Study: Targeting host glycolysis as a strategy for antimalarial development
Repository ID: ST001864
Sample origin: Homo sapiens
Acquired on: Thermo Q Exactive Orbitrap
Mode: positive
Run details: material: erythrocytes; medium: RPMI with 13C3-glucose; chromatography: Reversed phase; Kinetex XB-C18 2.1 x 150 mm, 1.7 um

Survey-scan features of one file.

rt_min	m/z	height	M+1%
0.09	79.022	1.2e8	-
0.09	74.061	1.1e7	-
0.10	100.076	1.0e7	-
0.13	81.018	5.3e6	-
0.17	79.022	1.1e8	-
0.17	74.061	1.2e7	-
0.19	100.076	9.9e6	-
0.20	74.061	1.2e7	-
0.25	182.985	1.3e6	6
0.25	154.990	1.0e6	-
0.25	110.021	7.2e5	-
0.28	79.022	1.0e8	-
0.29	81.018	5.2e6	-
0.30	74.061	1.1e7	-
0.39	74.061	1.2e7	-
0.40	100.076	1.0e7	-
0.40	81.018	4.7e6	-
0.42	74.061	1.2e7	-
0.48	79.022	9.2e7	-
0.50	74.061	1.1e7	-
0.56	79.024	7.0e5	-
0.57	79.019	1.3e6	-
0.61	74.061	1.0e7	-
0.61	279.159	3.5e6	18
0.61	301.141	4.5e5	-
0.62	79.022	9.0e7	-
0.65	111.021	6.3e5	-
0.69	100.076	9.8e6	-
0.70	74.061	1.1e7	-
0.70	128.951	2.7e6	-
0.70	186.956	1.6e6	-
0.70	135.102	1.2e6	-
0.70	184.986	1.2e6	-
0.70	135.945	8.9e5	-
0.70	116.972	7.3e5	-
0.70	161.970	6.6e5	-
0.70	107.951	5.7e5	-
0.70	143.959	5.4e5	-
0.70	125.961	5.3e5	-
0.70	163.940	5.2e5	-
0.70	186.981	4.9e5	-
0.71	79.022	8.4e7	-
0.71	146.961	8.5e5	-
0.73	139.988	6.9e5	-
0.76	100.076	9.2e6	-
0.76	158.961	5.2e6	-
0.77	79.019	1.8e6	-
0.80	79.022	7.9e7	-
0.82	99.513	1.4e6	-
0.82	199.988	6.1e5	-
0.83	148.977	1.6e6	-
0.83	171.993	7.0e5	-
0.84	130.967	1.5e6	-
0.84	115.964	7.8e5	-
0.84	169.977	6.5e5	-
0.85	79.024	6.3e5	-
0.86	139.982	3.7e5	-
0.87	176.972	9.8e5	-
0.88	79.024	5.6e5	-
0.91	88.024	5.5e5	-
0.93	79.022	7.7e7	-
0.94	83.038	4.2e5	-
0.95	74.061	1.1e7	-
0.95	82.538	8.5e6	-
0.96	251.829	3.8e5	-
0.97	94.545	4.9e5	-
0.98	179.991	4.1e5	-
0.99	82.538	3.5e7	1
0.99	110.009	1.8e7	3
0.99	123.041	1.3e7	12
0.99	79.019	2.5e6	-
0.99	90.527	2.4e6	-
0.99	141.051	2.3e6	11
0.99	101.031	1.9e6	-
0.99	94.546	1.6e6	-
0.99	143.997	1.2e6	-
0.99	70.014	1.2e6	-
0.99	188.023	1.1e6	15
0.99	94.547	1.1e6	-
0.99	169.046	9.5e5	-
0.99	167.013	9.0e5	-
0.99	227.945	7.3e5	23
0.99	91.543	7.3e5	-
0.99	244.947	7.0e5	-
0.99	74.532	6.5e5	-
0.99	81.521	6.0e5	-
0.99	112.539	5.4e5	-
0.99	97.992	4.8e5	-
0.99	252.163	4.8e5	-
0.99	203.077	4.2e5	-
0.99	250.961	4.1e5	-
1.00	128.019	4.7e7	3
1.00	82.538	3.5e7	1
1.00	151.035	2.9e7	5
1.00	100.025	1.5e7	2
1.00	105.004	8.3e6	14
1.00	71.030	8.0e6	-
1.00	82.015	6.9e6	2
1.00	242.000	6.5e6	23
1.00	129.020	5.9e6	8
